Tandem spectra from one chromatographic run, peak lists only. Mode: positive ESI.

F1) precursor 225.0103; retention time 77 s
|m/z|INTENSITY|
|:---|:---|
|101.0866|7|
|110.1290|9|
|136.9171|6|
|149.0921|6|
|164.9636|16|
|167.0196|33|
|179.2165|8|
|183.1689|28|
|197.1498|21|
|207.1150|100|

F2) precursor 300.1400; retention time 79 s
|m/z|INTENSITY|
|:---|:---|
|240.1232|15|
|241.0831|19|
|242.3008|5|
|244.0685|5|
|265.2019|5|
|272.0515|5|
|275.0834|9|
|282.2542|25|
|283.1483|100|

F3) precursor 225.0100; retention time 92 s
|m/z|INTENSITY|
|:---|:---|
|104.9369|5|
|125.0479|9|
|141.0407|4|
|161.0729|4|
|167.0515|21|
|168.0432|6|
|183.8799|21|
|188.2397|6|
|207.1785|100|

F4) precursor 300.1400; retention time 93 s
|m/z|INTENSITY|
|:---|:---|
|187.1470|6|
|215.1312|10|
|223.1664|13|
|241.0994|20|
|254.2819|12|
|257.2402|23|
|265.1783|8|
|272.2375|7|
|282.2084|68|
|283.2285|100|

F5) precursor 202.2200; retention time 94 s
|m/z|INTENSITY|
|:---|:---|
|143.1623|6|
|160.1207|8|
|161.0473|13|
|184.2240|100|

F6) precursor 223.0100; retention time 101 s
|m/z|INTENSITY|
|:---|:---|
|125.0939|6|
|162.9947|32|
|164.9835|59|
|177.0857|18|
|178.1413|6|
|181.1380|14|
|181.9220|8|
|186.0948|8|
|205.1747|100|
|207.0408|8|

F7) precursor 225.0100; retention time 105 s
|m/z|INTENSITY|
|:---|:---|
|97.1047|10|
|115.0570|14|
|137.1516|11|
|142.0336|12|
|151.1813|23|
|165.0366|37|
|167.0881|33|
|189.2028|48|
|207.2659|100|
|211.1464|18|

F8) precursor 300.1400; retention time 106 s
|m/z|INTENSITY|
|:---|:---|
|81.0642|13|
|93.0262|11|
|227.1312|10|
|228.1657|14|
|240.1343|11|
|240.9571|18|
|241.9855|7|
|257.9962|18|
|282.1476|100|
|283.3171|57|

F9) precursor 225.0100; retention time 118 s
|m/z|INTENSITY|
|:---|:---|
|105.1293|12|
|111.1051|11|
|123.1064|18|
|165.0609|32|
|166.1348|10|
|167.0422|24|
|168.1546|11|
|179.0775|15|
|193.1531|12|
|207.1944|100|

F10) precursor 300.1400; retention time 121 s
|m/z|INTENSITY|
|:---|:---|
|82.0844|17|
|208.0793|9|
|219.0128|7|
|222.1056|12|
|240.2000|18|
|256.2251|23|
|264.2577|9|
|265.1820|12|
|282.2244|60|
|283.2469|100|

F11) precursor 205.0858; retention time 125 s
|m/z|INTENSITY|
|:---|:---|
|109.2546|6|
|147.0609|19|
|149.0856|100|
|164.2131|11|
|177.2995|4|
|187.2805|22|

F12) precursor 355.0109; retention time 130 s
|m/z|INTENSITY|
|:---|:---|
|103.1338|12|
|229.2165|21|
|247.0793|19|
|293.1682|31|
|294.9857|42|
|308.9946|94|
|311.0731|15|
|313.3363|18|
|336.2732|16|
|337.1442|100|

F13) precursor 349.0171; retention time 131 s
|m/z|INTENSITY|
|:---|:---|
|171.0426|6|
|187.0010|6|
|199.0488|9|
|215.0324|47|
|233.0068|5|
|233.0428|28|
|259.0219|20|
|261.0377|54|
|305.0274|96|
|349.0174|100|

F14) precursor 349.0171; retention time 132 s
|m/z|INTENSITY|
|:---|:---|
|261.0198|15|
|305.0201|100|
|331.2506|11|

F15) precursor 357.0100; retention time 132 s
|m/z|INTENSITY|
|:---|:---|
|143.0814|1|
|247.0924|12|
|252.9962|2|
|267.0130|3|
|295.0085|2|
|296.9868|19|
|311.0025|14|
|313.0177|2|
|338.9990|2|
|357.0081|100|

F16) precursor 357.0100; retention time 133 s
|m/z|INTENSITY|
|:---|:---|
|240.9886|21|
|286.9723|21|
|295.3113|27|
|297.0245|92|
|311.1520|44|
|313.1080|77|
|321.2432|17|
|339.1562|100|
|340.2074|28|
|348.8133|40|

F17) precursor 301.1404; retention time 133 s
|m/z|INTENSITY|
|:---|:---|
|180.8937|2|
|241.0973|8|
|255.1128|51|
|283.1077|13|
|301.1432|100|

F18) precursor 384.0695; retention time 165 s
|m/z|INTENSITY|
|:---|:---|
|123.9439|8|
|283.1150|6|
|305.0970|100|
|384.0695|64|

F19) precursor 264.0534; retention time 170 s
|m/z|INTENSITY|
|:---|:---|
|95.0621|7|
|124.0705|7|
|149.0299|9|
|167.0386|11|
|184.0691|100|
|203.9945|11|
|205.9799|11|
|246.0146|5|

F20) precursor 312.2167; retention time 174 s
|m/z|INTENSITY|
|:---|:---|
|85.0099|59|
|107.0728|4|
|109.0589|18|
|123.0633|10|
|133.0496|33|
|151.0526|50|
|157.0210|8|
|169.1581|6|
|253.0923|100|

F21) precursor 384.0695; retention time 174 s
|m/z|INTENSITY|
|:---|:---|
|123.9439|7|
|283.1152|6|
|305.0970|100|
|384.0695|66|

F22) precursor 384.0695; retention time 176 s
|m/z|INTENSITY|
|:---|:---|
|123.9965|6|
|283.2038|27|
|305.1366|100|
|352.2800|10|
|365.4324|11|
|366.4114|10|
|367.3184|8|

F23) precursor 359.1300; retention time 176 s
|m/z|INTENSITY|
|:---|:---|
|127.0389|19|
|184.0968|42|
|185.0806|22|
|226.0159|12|
|264.0540|11|
|265.0573|11|
|266.0480|100|
|277.0557|14|
|284.0592|14|
|299.0381|25|

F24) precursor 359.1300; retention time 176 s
|m/z|INTENSITY|
|:---|:---|
|265.9681|18|
|277.0636|5|
|283.9384|100|
|299.0688|16|
|324.0520|79|
|341.2784|20|
|342.0487|89|

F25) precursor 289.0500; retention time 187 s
|m/z|INTENSITY|
|:---|:---|
|246.0514|13|
|247.0448|100|

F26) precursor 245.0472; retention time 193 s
|m/z|INTENSITY|
|:---|:---|
|105.0968|18|
|144.1257|100|
|145.1531|22|
|158.0320|17|
|171.0935|21|
|188.1311|34|
|189.1299|24|
|200.9903|11|
|203.1377|21|
|227.1667|88|

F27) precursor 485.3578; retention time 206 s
|m/z|INTENSITY|
|:---|:---|
|184.1306|100|
|185.0998|5|
|302.2058|12|
|385.2875|15|
|425.1922|6|
|427.2554|6|
|467.2412|6|
|468.0281|5|
|474.3205|5|
|477.0208|13|

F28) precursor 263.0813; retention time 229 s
|m/z|INTENSITY|
|:---|:---|
|105.0457|22|
|121.0582|7|
|123.1088|8|
|147.1292|10|
|185.1933|9|
|203.1810|11|
|217.2021|9|
|221.1577|13|
|239.9010|7|
|245.2928|100|

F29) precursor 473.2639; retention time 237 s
|m/z|INTENSITY|
|:---|:---|
|357.1199|12|
|361.1801|12|
|391.1847|9|
|413.2639|24|
|415.0489|39|
|417.2214|100|
|437.3278|88|
|454.3251|10|
|455.3169|46|
|456.5350|23|

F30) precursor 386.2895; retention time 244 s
|m/z|INTENSITY|
|:---|:---|
|145.1568|31|
|189.1667|38|
|269.3314|19|
|309.3594|29|
|327.2656|37|
|328.1555|52|
|331.2270|19|
|350.3812|21|
|368.3020|100|
|369.3055|40|

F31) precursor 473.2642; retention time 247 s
|m/z|INTENSITY|
|:---|:---|
|337.0119|12|
|356.4278|6|
|413.1315|17|
|415.2592|23|
|416.0752|9|
|417.3035|100|
|437.3736|22|
|454.5200|7|
|455.2924|45|
|456.1635|6|

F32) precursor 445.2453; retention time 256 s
|m/z|INTENSITY|
|:---|:---|
|341.0378|10|
|385.1815|14|
|386.9503|35|
|399.4685|7|
|409.3086|13|
|426.6616|7|
|427.3803|58|
|428.3012|13|
|429.1650|100|
|436.7809|16|

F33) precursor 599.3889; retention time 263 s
|m/z|INTENSITY|
|:---|:---|
|159.0805|5|
|166.1624|5|
|216.0921|77|
|298.2931|69|
|302.3176|32|
|385.2966|23|
|416.2815|4|
|459.3761|11|
|467.3324|42|
|499.3131|100|

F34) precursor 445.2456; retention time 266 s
|m/z|INTENSITY|
|:---|:---|
|355.2953|6|
|385.2587|15|
|387.1853|19|
|399.3796|9|
|400.9188|7|
|403.0909|7|
|409.3700|8|
|427.2514|63|
|428.3628|8|
|429.2217|100|

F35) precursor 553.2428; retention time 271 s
|m/z|INTENSITY|
|:---|:---|
|128.9530|10|
|195.0411|6|
|204.9414|7|
|261.8384|6|
|313.1252|8|
|369.1805|23|
|370.8676|6|
|371.1646|8|
|439.1280|45|
|495.1910|100|

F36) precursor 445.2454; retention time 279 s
|m/z|INTENSITY|
|:---|:---|
|362.9281|23|
|385.2393|26|
|387.0282|29|
|403.2841|7|
|409.3447|35|
|417.1749|7|
|426.3958|10|
|427.3598|96|
|429.1360|100|
|436.8703|14|

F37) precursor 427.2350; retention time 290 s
|m/z|INTENSITY|
|:---|:---|
|129.1157|17|
|269.1111|100|
|287.3046|37|
|343.1664|12|
|345.0138|14|
|367.0672|20|
|369.3101|19|
|386.1303|13|
|409.3146|59|
|410.1733|22|

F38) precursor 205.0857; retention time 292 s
|m/z|INTENSITY|
|:---|:---|
|143.0819|6|
|145.0585|11|
|149.0932|100|
|163.1406|9|
|165.0516|4|
|187.0033|13|

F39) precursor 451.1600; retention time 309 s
|m/z|INTENSITY|
|:---|:---|
|331.2365|5|
|387.2131|54|
|395.1057|100|
|433.1893|45|

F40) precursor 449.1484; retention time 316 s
|m/z|INTENSITY|
|:---|:---|
|290.0542|10|
|291.1767|6|
|367.0146|5|
|389.0692|19|
|391.0894|11|
|393.1094|100|
|403.3976|12|
|413.3902|31|
|430.3727|19|
|431.3510|74|

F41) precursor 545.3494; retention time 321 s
|m/z|INTENSITY|
|:---|:---|
|377.2857|29|
|460.1620|34|
|485.2011|57|
|487.1093|100|
|488.0546|50|
|501.1192|33|
|520.2006|29|
|527.2433|88|
|528.0508|39|
|536.6396|30|

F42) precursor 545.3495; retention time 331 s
|m/z|INTENSITY|
|:---|:---|
|461.1404|29|
|483.5528|29|
|485.1636|60|
|486.0783|49|
|487.0283|88|
|487.8826|32|
|501.2369|65|
|509.4533|41|
|527.3699|100|
|528.5316|53|

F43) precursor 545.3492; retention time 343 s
|m/z|INTENSITY|
|:---|:---|
|184.0628|100|
|185.1472|41|
|186.1077|38|
|187.1829|20|
|377.2307|31|
|484.9924|36|
|487.2095|78|
|526.4267|69|
|527.4008|89|
|528.4637|29|

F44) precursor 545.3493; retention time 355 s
|m/z|INTENSITY|
|:---|:---|
|184.0747|23|
|185.1029|10|
|186.1263|11|
|469.3586|4|
|485.0896|4|
|487.0659|7|
|525.4399|5|
|526.3130|100|
|527.3557|69|

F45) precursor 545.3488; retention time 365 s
|m/z|INTENSITY|
|:---|:---|
|184.1110|32|
|185.1050|17|
|186.0002|11|
|469.2889|11|
|484.2451|15|
|485.2267|11|
|487.1523|12|
|526.3284|100|
|527.3844|95|
|528.3340|11|

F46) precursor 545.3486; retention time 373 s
|m/z|INTENSITY|
|:---|:---|
|184.0276|100|
|185.0562|15|
|345.3509|13|
|475.3711|12|
|483.1835|17|
|484.2291|22|
|485.2090|15|
|487.3060|14|
|526.4173|44|
|527.3454|94|

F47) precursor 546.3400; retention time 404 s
|m/z|INTENSITY|
|:---|:---|
|104.1068|42|
|105.1101|11|
|184.0733|100|
|185.0769|33|
|186.0777|22|
|528.3355|12|
|546.3454|39|

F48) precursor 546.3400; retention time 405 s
|m/z|INTENSITY|
|:---|:---|
|184.1164|31|
|185.1201|10|
|186.1168|5|
|527.4375|60|
|528.3969|100|
|529.3915|18|

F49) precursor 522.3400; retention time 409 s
|m/z|INTENSITY|
|:---|:---|
|184.0449|29|
|185.0271|9|
|503.3304|100|
|504.2403|28|

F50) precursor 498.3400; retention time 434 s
|m/z|INTENSITY|
|:---|:---|
|104.1067|5|
|184.0731|100|
|185.0769|44|
|186.0775|33|

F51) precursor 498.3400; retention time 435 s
|m/z|INTENSITY|
|:---|:---|
|184.0829|100|
|185.0909|37|
|186.0987|25|
|478.4393|5|
|479.4018|62|
|480.3935|94|

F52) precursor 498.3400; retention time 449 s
|m/z|INTENSITY|
|:---|:---|
|104.1067|36|
|105.1100|11|
|184.0732|100|
|185.0768|33|
|186.0775|17|
|479.3321|6|
|480.3349|7|
|498.3454|14|

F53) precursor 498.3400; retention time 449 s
|m/z|INTENSITY|
|:---|:---|
|184.0693|35|
|185.0260|12|
|479.3583|100|
|480.2088|29|

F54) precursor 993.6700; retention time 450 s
|m/z|INTENSITY|
|:---|:---|
|104.1068|62|
|105.1100|12|
|184.0732|100|
|185.0769|19|
|478.3291|8|
|479.3321|11|
|480.3350|8|
|496.3398|44|
|497.3429|66|
|498.3453|46|

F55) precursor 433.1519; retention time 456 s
|m/z|INTENSITY|
|:---|:---|
|215.0892|12|
|223.0204|10|
|244.9716|11|
|271.1609|9|
|279.0927|31|
|321.0152|36|
|335.1512|58|
|377.0498|100|
|415.3404|5|

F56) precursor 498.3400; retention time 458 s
|m/z|INTENSITY|
|:---|:---|
|104.1067|42|
|105.1100|13|
|184.0731|100|
|185.0768|37|
|186.0776|23|
|480.3344|9|
|498.3451|22|

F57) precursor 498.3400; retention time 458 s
|m/z|INTENSITY|
|:---|:---|
|104.0546|9|
|184.0081|33|
|185.0028|13|
|479.3463|100|
|480.3134|50|

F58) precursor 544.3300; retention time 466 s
|m/z|INTENSITY|
|:---|:---|
|104.1068|42|
|146.9819|4|
|485.2639|100|
|544.3374|19|

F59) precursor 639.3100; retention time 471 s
|m/z|INTENSITY|
|:---|:---|
|394.0890|9|
|395.0913|7|
|526.1832|14|
|527.1860|32|
|582.2462|21|
|583.2487|100|
|639.3115|17|

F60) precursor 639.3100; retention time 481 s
|m/z|INTENSITY|
|:---|:---|
|393.0857|4|
|394.0891|8|
|395.0910|6|
|526.1829|13|
|527.1855|30|
|582.2454|21|
|583.2480|100|
|639.3107|16|

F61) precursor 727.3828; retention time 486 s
|m/z|INTENSITY|
|:---|:---|
|128.9534|45|
|313.1189|6|
|369.1818|33|
|425.1570|16|
|557.2056|20|
|613.2683|72|
|614.2723|12|
|669.3303|100|
|670.3353|20|
|727.3815|8|

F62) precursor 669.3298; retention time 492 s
|m/z|INTENSITY|
|:---|:---|
|181.0261|16|
|245.0936|7|
|283.1093|12|
|313.1198|30|
|369.1820|97|
|501.1429|4|
|557.2059|53|
|613.2684|100|
|669.3303|49|

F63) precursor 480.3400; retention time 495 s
|m/z|INTENSITY|
|:---|:---|
|104.0634|45|
|125.0162|9|
|180.9872|32|
|184.0531|10|
|240.0726|43|
|339.3170|19|
|421.3450|8|
|422.2051|9|
|462.3246|100|
|463.2852|7|

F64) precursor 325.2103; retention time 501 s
|m/z|INTENSITY|
|:---|:---|
|123.1094|7|
|211.1393|7|
|265.2332|8|
|267.2021|9|
|269.0050|10|
|279.3084|28|
|289.2780|24|
|306.2205|6|
|307.2442|100|
|308.3416|7|

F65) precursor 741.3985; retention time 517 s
|m/z|INTENSITY|
|:---|:---|
|310.2708|10|
|522.3115|10|
|638.1930|18|
|656.2460|16|
|659.1580|13|
|681.2058|22|
|683.4097|100|
|697.2416|9|
|723.3375|15|
|724.5239|26|

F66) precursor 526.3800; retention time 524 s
|m/z|INTENSITY|
|:---|:---|
|104.1068|6|
|184.0732|100|
|185.0768|43|
|186.0776|28|
|508.3655|4|

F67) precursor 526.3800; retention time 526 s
|m/z|INTENSITY|
|:---|:---|
|184.0393|81|
|185.0186|35|
|186.0172|26|
|506.3303|4|
|507.3967|7|
|508.3539|100|

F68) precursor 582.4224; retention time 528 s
|m/z|INTENSITY|
|:---|:---|
|341.3492|25|
|497.2504|33|
|522.2977|38|
|524.3092|51|
|525.7258|27|
|526.3713|92|
|564.1892|71|
|565.4429|100|
|573.2930|82|
|574.1430|37|

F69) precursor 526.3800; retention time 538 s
|m/z|INTENSITY|
|:---|:---|
|104.1068|37|
|105.1100|12|
|184.0733|100|
|185.0769|36|
|186.0777|23|
|507.3637|4|
|508.3663|11|
|526.3770|26|

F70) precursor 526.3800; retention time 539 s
|m/z|INTENSITY|
|:---|:---|
|184.0464|29|
|185.0356|8|
|507.3762|100|
|508.2742|30|

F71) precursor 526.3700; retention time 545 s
|m/z|INTENSITY|
|:---|:---|
|104.1068|40|
|105.1100|12|
|184.0732|100|
|185.0769|34|
|186.0776|19|
|507.3638|7|
|508.3665|10|
|526.3770|21|

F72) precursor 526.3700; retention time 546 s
|m/z|INTENSITY|
|:---|:---|
|184.0490|25|
|185.0484|8|
|507.3672|100|
|508.2931|27|

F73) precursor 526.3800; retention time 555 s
|m/z|INTENSITY|
|:---|:---|
|104.1068|27|
|105.1101|11|
|167.9797|25|
|184.0733|78|
|185.0770|28|
|186.0778|20|
|465.2347|100|
|483.2463|5|
|508.3666|8|
|526.3765|20|

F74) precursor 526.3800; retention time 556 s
|m/z|INTENSITY|
|:---|:---|
|184.0080|17|
|185.0208|7|
|186.0845|6|
|465.1858|70|
|507.4413|4|
|508.3418|100|
|509.0100|5|

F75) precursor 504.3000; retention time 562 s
|m/z|INTENSITY|
|:---|:---|
|443.2338|100|
|461.2262|88|
|486.2574|16|

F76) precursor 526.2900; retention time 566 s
|m/z|INTENSITY|
|:---|:---|
|104.1067|6|
|167.9796|23|
|184.0732|16|
|185.0769|6|
|465.2343|100|
|526.2875|76|

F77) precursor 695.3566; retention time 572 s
|m/z|INTENSITY|
|:---|:---|
|413.1714|36|
|457.3314|11|
|527.8123|4|
|568.8745|6|
|610.1699|7|
|620.4818|4|
|621.5217|11|
|637.4253|11|
|659.4407|100|
|677.5618|41|

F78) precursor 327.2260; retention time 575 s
|m/z|INTENSITY|
|:---|:---|
|89.1219|51|
|133.0562|88|
|175.1288|24|
|221.1368|36|
|251.0023|99|
|267.1052|42|
|283.1854|26|
|291.1380|28|
|309.2013|100|
|310.1969|22|

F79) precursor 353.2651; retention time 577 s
|m/z|INTENSITY|
|:---|:---|
|177.1968|17|
|265.2681|24|
|268.7326|23|
|291.2875|16|
|293.1903|25|
|294.2533|22|
|295.0688|19|
|317.3739|51|
|335.3747|100|
|336.4040|21|

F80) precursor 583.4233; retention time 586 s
|m/z|INTENSITY|
|:---|:---|
|221.1210|19|
|485.1198|28|
|499.1248|29|
|501.0833|82|
|502.2811|24|
|523.1388|37|
|525.1255|100|
|541.1879|22|
|565.3705|67|
|566.6072|29|

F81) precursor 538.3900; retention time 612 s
|m/z|INTENSITY|
|:---|:---|
|184.0627|9|
|283.1105|7|
|401.9547|7|
|402.6573|6|
|453.1398|11|
|457.1922|6|
|480.3261|8|
|505.2247|8|
|520.3420|100|
|521.2535|45|

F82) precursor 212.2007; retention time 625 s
|m/z|INTENSITY|
|:---|:---|
|58.0682|11|
|98.0974|8|
|123.1655|42|
|141.1396|75|
|153.1447|100|
|154.1651|25|
|162.9815|8|
|174.1641|11|
|194.2062|77|
|195.2176|17|

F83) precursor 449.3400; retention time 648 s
|m/z|INTENSITY|
|:---|:---|
|142.1731|66|
|290.2615|64|
|291.1393|81|
|361.2585|39|
|365.0353|44|
|366.9455|47|
|391.3560|72|
|405.1297|37|
|412.7805|40|
|431.3834|100|

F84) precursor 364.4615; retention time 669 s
|m/z|INTENSITY|
|:---|:---|
|181.1149|9|
|203.1044|15|
|210.2050|10|
|267.1973|10|
|305.0944|12|
|320.4000|10|
|322.2039|15|
|346.3000|100|
|347.1824|10|
|355.9902|22|

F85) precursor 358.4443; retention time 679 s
|m/z|INTENSITY|
|:---|:---|
|92.0674|1|
|128.9524|1|
|358.4446|100|

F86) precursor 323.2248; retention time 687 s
|m/z|INTENSITY|
|:---|:---|
|123.0978|10|
|151.1130|12|
|227.2780|9|
|239.3028|7|
|259.2030|9|
|261.2841|15|
|263.2059|23|
|277.3424|20|
|281.2304|16|
|305.2992|100|

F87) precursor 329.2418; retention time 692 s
|m/z|INTENSITY|
|:---|:---|
|187.1627|23|
|244.1972|23|
|245.0281|29|
|251.1650|59|
|253.0915|84|
|269.3226|23|
|270.0965|19|
|273.2021|18|
|292.2743|18|
|311.2121|100|

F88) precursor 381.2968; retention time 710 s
|m/z|INTENSITY|
|:---|:---|
|107.8436|5|
|115.0536|6|
|128.9531|23|
|183.8478|5|
|284.3323|6|
|323.2261|38|
|341.2356|8|
|381.2924|100|

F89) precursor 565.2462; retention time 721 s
|m/z|INTENSITY|
|:---|:---|
|215.1552|4|
|271.2292|11|
|279.1320|7|
|335.1957|20|
|453.1680|8|
|509.2267|100|

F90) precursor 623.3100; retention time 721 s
|m/z|INTENSITY|
|:---|:---|
|147.1169|9|
|148.1202|5|
|244.9976|9|
|295.1095|5|
|377.0909|8|
|378.0952|8|
|433.1539|55|
|434.1577|78|
|435.1599|11|
|623.3162|100|

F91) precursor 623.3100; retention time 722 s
|m/z|INTENSITY|
|:---|:---|
|352.1948|8|
|377.1165|12|
|378.1416|11|
|433.2265|69|
|434.2062|100|
|435.1790|17|
|454.1512|9|
|510.2424|20|
|566.3076|33|
|567.2844|9|

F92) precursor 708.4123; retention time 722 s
|m/z|INTENSITY|
|:---|:---|
|96.9997|6|
|165.2088|6|
|184.0742|8|
|335.1775|8|
|367.2383|6|
|453.0818|8|
|467.4595|6|
|509.1851|25|
|565.2483|13|
|621.3111|100|

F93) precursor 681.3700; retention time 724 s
|m/z|INTENSITY|
|:---|:---|
|262.3010|22|
|500.5904|17|
|546.9213|10|
|595.4406|11|
|596.3102|18|
|599.2378|13|
|620.7009|14|
|621.4061|46|
|622.3876|100|
|673.0604|21|

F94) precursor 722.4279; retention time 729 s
|m/z|INTENSITY|
|:---|:---|
|184.1368|7|
|317.0999|5|
|335.1175|5|
|617.4694|5|
|619.1592|5|
|637.2833|12|
|663.1039|5|
|664.2293|6|
|665.3305|5|
|705.3502|100|

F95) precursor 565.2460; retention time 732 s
|m/z|INTENSITY|
|:---|:---|
|104.1068|100|
|105.1102|5|
|184.0734|24|
|215.1431|4|
|223.0519|7|
|271.2057|7|
|279.1142|6|
|453.1229|5|
|509.1845|9|
|565.2471|6|

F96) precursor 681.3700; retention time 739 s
|m/z|INTENSITY|
|:---|:---|
|262.2469|33|
|500.4410|39|
|501.5618|41|
|519.4628|33|
|596.2676|32|
|599.2022|43|
|621.2358|31|
|623.4498|63|
|663.4713|31|
|673.0555|100|

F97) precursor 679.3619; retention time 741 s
|m/z|INTENSITY|
|:---|:---|
|539.2805|7|
|594.3932|9|
|595.1863|7|
|597.3342|27|
|618.8486|13|
|619.6047|15|
|621.0713|42|
|635.0934|10|
|661.5187|54|
|662.5311|100|

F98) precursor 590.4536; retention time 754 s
|m/z|INTENSITY|
|:---|:---|
|184.0929|11|
|291.2570|4|
|447.2931|5|
|498.4302|4|
|505.2150|11|
|513.5692|4|
|532.1560|6|
|571.6058|5|
|572.4896|29|
|573.4415|100|

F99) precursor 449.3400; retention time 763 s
|m/z|INTENSITY|
|:---|:---|
|289.2555|28|
|290.1946|28|
|291.3014|88|
|308.0659|22|
|367.0935|33|
|389.0642|44|
|391.0193|47|
|413.3890|46|
|431.3788|100|
|433.3041|22|

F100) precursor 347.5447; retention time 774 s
|m/z|INTENSITY|
|:---|:---|
|149.1592|5|
|235.1245|7|
|262.9906|7|
|291.1405|100|
|292.0818|13|
|303.1064|4|
|329.2377|8|

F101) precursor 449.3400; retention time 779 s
|m/z|INTENSITY|
|:---|:---|
|129.0150|16|
|291.2346|48|
|308.2667|34|
|309.2757|16|
|367.1429|20|
|377.8965|15|
|389.1547|40|
|391.2458|36|
|413.4374|31|
|431.3502|100|

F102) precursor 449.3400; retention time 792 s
|m/z|INTENSITY|
|:---|:---|
|141.1842|36|
|142.1656|35|
|289.1201|26|
|290.1710|22|
|305.3083|20|
|308.2870|24|
|371.1823|21|
|413.3511|22|
|431.3815|100|
|432.2563|23|

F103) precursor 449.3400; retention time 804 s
|m/z|INTENSITY|
|:---|:---|
|99.1272|22|
|141.1164|42|
|142.1577|27|
|290.2189|28|
|291.1495|27|
|309.2024|22|
|363.9005|17|
|391.1218|23|
|413.2268|20|
|431.2423|100|

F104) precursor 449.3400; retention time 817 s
|m/z|INTENSITY|
|:---|:---|
|141.0892|65|
|142.1498|39|
|290.2615|50|
|291.2334|41|
|309.1986|37|
|389.7708|62|
|391.1038|27|
|403.3147|28|
|413.3208|38|
|431.3626|100|

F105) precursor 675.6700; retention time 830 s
|m/z|INTENSITY|
|:---|:---|
|184.0732|100|
|185.0770|29|
|186.0777|13|

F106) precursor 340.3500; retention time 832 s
|m/z|INTENSITY|
|:---|:---|
|304.3427|8|
|305.3257|47|
|322.3518|14|
|323.3293|100|

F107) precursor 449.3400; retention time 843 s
|m/z|INTENSITY|
|:---|:---|
|85.1197|40|
|99.1318|40|
|141.1237|99|
|290.2425|100|
|291.1311|57|
|308.1491|41|
|309.1989|38|
|391.0229|37|
|431.3883|87|
|433.0963|39|

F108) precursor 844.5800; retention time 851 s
|m/z|INTENSITY|
|:---|:---|
|264.2751|70|
|502.5366|83|
|504.8226|21|
|520.5112|60|
|644.3615|20|
|759.5439|28|
|762.4985|18|
|784.5526|18|
|785.6144|100|
|786.4664|18|

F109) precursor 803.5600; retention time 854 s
|m/z|INTENSITY|
|:---|:---|
|184.0265|100|
|184.9891|11|
|219.1265|55|
|220.1294|44|
|221.1021|11|
|730.5706|6|
|786.3278|25|

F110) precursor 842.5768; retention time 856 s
|m/z|INTENSITY|
|:---|:---|
|544.3528|14|
|608.6349|15|
|747.5602|20|
|757.3721|37|
|760.9537|25|
|761.7975|18|
|783.6487|37|
|784.4499|51|
|824.3006|45|
|842.5864|100|

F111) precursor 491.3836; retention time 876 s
|m/z|INTENSITY|
|:---|:---|
|133.0993|5|
|239.1676|5|
|409.1534|17|
|431.1499|10|
|432.4638|7|
|433.1527|17|
|473.4604|20|
|474.4131|9|
|483.0062|100|
|491.3846|6|

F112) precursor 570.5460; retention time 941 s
|m/z|INTENSITY|
|:---|:---|
|120.9971|5|
|135.0874|10|
|137.0909|6|
|149.1437|7|
|225.2132|49|
|254.3142|20|
|272.3136|100|
|328.3183|15|
|496.5438|12|
|514.3977|9|

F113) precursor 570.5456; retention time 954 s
|m/z|INTENSITY|
|:---|:---|
|135.0577|9|
|149.1075|6|
|207.1652|6|
|225.1453|47|
|254.2341|20|
|271.2862|9|
|272.2518|100|
|328.3019|14|
|496.4878|12|
|570.5455|80|

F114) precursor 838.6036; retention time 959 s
|m/z|INTENSITY|
|:---|:---|
|184.0652|8|
|500.3575|6|
|502.5727|7|
|625.5029|11|
|655.4033|13|
|779.4384|13|
|780.5858|100|
|800.4684|6|
|802.5402|76|
|828.7524|7|

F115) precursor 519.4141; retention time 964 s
|m/z|INTENSITY|
|:---|:---|
|263.2869|11|
|281.3431|19|
|315.2896|9|
|392.3149|27|
|393.2370|36|
|497.3839|12|
|500.5915|21|
|501.4640|100|
|502.3126|19|
|510.9078|12|

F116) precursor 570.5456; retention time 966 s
|m/z|INTENSITY|
|:---|:---|
|121.1318|5|
|123.1146|6|
|135.1112|9|
|137.1313|5|
|149.1712|7|
|225.2113|46|
|271.3254|8|
|272.3391|100|
|328.3643|12|
|496.5786|15|

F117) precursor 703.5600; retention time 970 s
|m/z|INTENSITY|
|:---|:---|
|184.0326|100|
|184.9695|22|
|186.0047|4|
|684.5444|10|
|685.5424|5|

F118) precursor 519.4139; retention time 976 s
|m/z|INTENSITY|
|:---|:---|
|133.0860|5|
|161.1223|5|
|250.2528|10|
|251.2557|13|
|262.2525|100|
|263.2560|92|
|280.2632|21|
|281.2661|22|
|462.6830|6|
|501.4861|20|

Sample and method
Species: Homo sapiens
MS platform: LTQ Velos ETD
Preparation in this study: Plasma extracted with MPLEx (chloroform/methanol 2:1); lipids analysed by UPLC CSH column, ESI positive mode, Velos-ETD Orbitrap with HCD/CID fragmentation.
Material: blood plasma
Clinical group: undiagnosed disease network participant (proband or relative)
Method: LC-MS/MS lipidomics, positive mode
Study: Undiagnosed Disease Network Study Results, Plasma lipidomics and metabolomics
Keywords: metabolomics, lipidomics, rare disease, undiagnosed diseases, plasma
